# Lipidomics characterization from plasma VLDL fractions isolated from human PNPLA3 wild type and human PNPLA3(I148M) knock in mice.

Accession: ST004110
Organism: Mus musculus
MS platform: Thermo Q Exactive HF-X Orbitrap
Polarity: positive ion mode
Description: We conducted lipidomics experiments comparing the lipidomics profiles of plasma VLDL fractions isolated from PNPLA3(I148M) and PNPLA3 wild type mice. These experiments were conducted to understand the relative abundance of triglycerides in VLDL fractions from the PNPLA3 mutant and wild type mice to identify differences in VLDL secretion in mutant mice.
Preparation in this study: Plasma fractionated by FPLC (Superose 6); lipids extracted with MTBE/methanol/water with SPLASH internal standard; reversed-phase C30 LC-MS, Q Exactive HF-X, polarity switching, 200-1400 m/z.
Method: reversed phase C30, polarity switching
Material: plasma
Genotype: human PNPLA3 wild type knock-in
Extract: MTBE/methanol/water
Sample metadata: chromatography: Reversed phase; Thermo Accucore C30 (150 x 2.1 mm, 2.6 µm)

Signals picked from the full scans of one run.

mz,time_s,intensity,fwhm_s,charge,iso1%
818.0586,759,4.4e5,6,-,-
600.4687,759,3.7e5,8,-,-
700.5730,759,1.1e6,6,1,60
496.4212,759,3.1e5,9,-,-
812.5989,760,1.0e6,11,-,-
246.1012,760,5.3e5,17,-,-
202.3927,761,1.1e6,9,-,-
815.0509,761,8.5e5,5,-,-
410.3479,761,7.0e5,6,-,-
773.6884,761,6.9e5,8,-,-
818.5638,761,5.5e5,4,-,-
556.4417,761,4.9e5,8,-,-
817.5582,761,4.7e5,4,-,-
657.5927,761,4.7e5,6,-,-
703.6573,761,3.8e5,5,-,-
540.4468,761,3.6e5,6,-,-
352.3211,761,3.1e5,4,-,-
202.3985,762,6.2e5,12,-,-
227.1141,762,3.9e5,8,-,-
807.0685,763,1.1e6,10,-,-
723.6012,763,9.6e5,6,-,-
267.1064,763,9.4e5,6,-,-
707.6060,763,6.7e5,4,-,-
789.6831,763,6.5e5,4,-,-
239.1116,763,6.0e5,5,-,-
253.0907,763,5.1e5,4,-,-
234.0973,763,4.6e5,4,-,-
1197.3460,763,4.2e5,4,-,-
422.3423,763,3.8e5,4,-,-
699.6044,764,4.7e5,4,-,-
782.0620,766,1.0e6,8,-,-
805.6213,766,5.4e5,5,-,-
1160.3374,767,1.1e6,12,2,80
778.5443,767,1.1e6,7,-,-
764.8806,768,6.0e5,11,-,-
1149.8443,768,8.5e5,9,-,-
1159.3309,768,6.8e5,4,-,-
752.3346,768,5.1e5,10,-,-
224.7929,769,1.1e6,6,-,-
1156.8256,770,7.4e5,13,-,-
224.7965,771,1.2e6,30,-,-
842.5231,772,7.1e5,13,-,-
758.4190,773,1.1e6,14,-,-
763.5827,773,8.0e5,13,-,-
781.0532,774,1.2e6,15,-,-
1159.8342,775,1.1e6,7,-,-
1161.3489,775,8.0e5,9,2,79
802.6052,775,7.4e5,17,-,-
1172.3430,775,5.7e5,4,2,116
733.5582,776,3.7e5,16,-,-
703.6564,776,3.4e5,9,-,-
783.0687,777,1.1e6,11,-,-
230.1241,777,4.1e5,5,-,-
896.6092,777,3.9e5,10,-,-
854.5748,778,3.9e5,7,-,-
782.0580,778,3.5e5,9,-,-
916.5294,778,3.4e5,10,-,-
788.5972,779,1.0e6,11,-,-
805.5566,779,7.2e5,13,-,-
793.5589,779,6.3e5,9,-,-
794.5657,779,5.6e5,5,1,65
466.4042,779,5.2e5,7,-,-
667.6142,779,4.2e5,16,-,-
858.5938,779,2.3e5,7,-,-
283.0801,780,2.7e5,14,-,-
685.5909,780,2.2e5,12,-,-
830.5671,781,8.5e5,15,1,49
788.5209,781,3.2e5,7,-,-
860.6156,781,3.0e5,10,-,-
344.2279,781,2.5e5,13,-,-
315.1773,781,2.4e5,15,-,-
724.5185,782,1.0e6,18,1,23
556.4421,782,4.7e5,73,-,-
218.1329,782,3.5e5,101,-,-
791.6905,782,2.4e5,10,-,-
306.2719,782,2.2e5,11,-,-
281.1719,782,2.2e5,8,-,-
277.1278,782,1.8e5,14,-,-
789.5238,783,2.7e5,4,-,-
699.6393,783,2.2e5,12,-,-
719.6493,783,2.1e5,11,-,-
313.1980,783,2.0e5,6,-,-
227.1754,783,1.8e5,13,-,-
816.5910,784,9.4e5,11,1,50
726.4635,784,8.6e5,10,1,47
666.6597,784,8.1e5,65,-,-
658.5107,784,5.8e5,334,-,-
733.5081,784,5.3e5,9,1,60
383.3670,784,3.1e5,5,-,-
439.3824,784,3.1e5,14,-,-
237.1709,784,3.0e5,12,-,-
268.1097,784,2.7e5,11,-,-
781.6212,784,2.6e5,10,-,-
243.1452,784,2.5e5,9,-,-
549.5361,784,2.3e5,13,-,-
393.3207,784,2.3e5,15,-,-
437.3605,784,2.3e5,10,-,-
522.5080,784,2.2e5,11,-,-
350.2666,784,1.9e5,8,-,-
657.5932,784,6.4e5,85,1,55
290.2687,784,4.5e5,12,-,-
688.6387,784,4.0e5,10,-,-
722.5279,784,3.2e5,9,-,-
776.5534,784,2.8e5,9,-,-
285.1669,784,2.6e5,11,-,-
399.2636,784,2.5e5,6,-,-
237.0961,784,2.1e5,10,-,-
364.3418,784,2.0e5,11,-,-
325.1610,784,2.0e5,11,-,-
760.6600,784,2.0e5,5,-,-
213.0981,784,2.0e5,8,-,-
259.1401,784,1.9e5,9,-,-
283.1757,784,1.9e5,11,-,-
211.1554,785,1.0e6,13,1,14
526.4318,785,9.7e5,745,-,-
774.6912,785,8.7e5,13,1,32
211.1172,785,5.2e5,11,-,-
679.5760,785,4.6e5,9,-,-
761.6875,785,3.5e5,13,1,62
736.5079,785,3.3e5,11,1,73
250.1777,785,3.2e5,9,-,-
209.1396,785,3.1e5,10,-,-
253.1272,785,3.0e5,11,-,-
353.1545,785,3.0e5,13,-,-
571.4617,785,2.9e5,24,-,-
743.6772,785,2.9e5,7,1,62
281.1971,785,2.4e5,11,-,-
880.5911,785,2.3e5,6,-,-
231.1451,785,2.2e5,15,-,-
226.1912,785,2.2e5,11,-,-
517.2567,785,2.1e5,5,-,-
860.7643,785,2.1e5,6,-,-
665.6012,785,2.0e5,8,-,-
443.3344,785,1.7e5,6,-,-
271.1514,786,1.2e6,13,-,-
225.0958,786,1.2e6,13,-,-
846.6010,786,1.0e6,12,1,53
729.6617,786,8.2e5,9,1,52
343.1726,786,7.7e5,11,1,19
327.2504,786,6.9e5,10,-,-
408.3083,786,5.8e5,10,1,28
337.1044,786,5.0e5,12,-,-
217.1046,786,4.8e5,9,-,-
801.4957,786,4.8e5,6,-,-
303.1175,786,4.6e5,10,-,-
208.1194,786,4.3e5,12,-,-
493.4734,786,3.7e5,16,-,-
209.1028,786,3.4e5,11,-,-
206.1033,786,3.4e5,13,-,-
255.1565,786,3.3e5,7,-,-
211.1328,786,3.2e5,12,-,-
701.4107,786,3.2e5,11,-,-
745.6937,786,3.1e5,9,-,-
299.1826,786,3.1e5,12,-,-
223.0699,786,2.7e5,7,-,-
371.2768,786,2.7e5,13,-,-
212.1494,786,2.2e5,9,-,-
221.1396,786,2.2e5,11,-,-
233.0786,786,2.1e5,10,-,-
311.1825,786,2.0e5,4,-,-
207.1239,786,2.0e5,9,-,-
304.2494,786,2.0e5,10,-,-
267.2179,786,1.9e5,6,-,-
814.7159,786,1.8e5,6,-,-
223.1181,786,1.8e5,9,-,-
261.1317,786,1.8e5,7,-,-
275.1235,786,1.7e5,6,-,-
384.3476,786,1.7e5,5,-,-
343.1537,786,1.7e5,9,-,-
294.1549,786,1.7e5,7,-,-
687.6338,787,1.0e6,14,-,-
239.1495,787,7.2e5,13,-,-
239.1865,787,5.9e5,11,-,-
253.1657,787,5.4e5,12,-,-
842.5666,787,4.6e5,7,1,67
739.5730,787,3.7e5,10,-,-
279.2542,787,3.6e5,14,-,-
721.5880,787,3.3e5,9,1,58
365.1360,787,3.2e5,9,-,-
285.1308,787,3.1e5,11,-,-
725.6885,787,3.0e5,7,-,-
376.3186,787,3.0e5,9,-,-
721.5075,787,2.9e5,7,-,-
367.3246,787,2.9e5,16,-,-
273.1670,787,2.8e5,11,-,-
360.1802,787,2.8e5,13,-,-
251.1116,787,2.7e5,13,-,-
875.7569,787,2.7e5,10,-,-
293.2333,787,2.7e5,12,-,-
770.6911,787,2.6e5,5,-,-
255.1814,787,2.4e5,8,-,-
355.2819,787,2.2e5,10,-,-
215.1254,787,2.1e5,11,-,-
392.3135,787,2.1e5,9,-,-
300.2017,787,2.1e5,11,-,-
751.6342,787,2.0e5,7,-,-
203.1389,787,1.9e5,12,-,-
243.1090,787,1.9e5,11,-,-
668.6179,787,1.9e5,9,-,-
241.1660,787,1.9e5,7,-,-
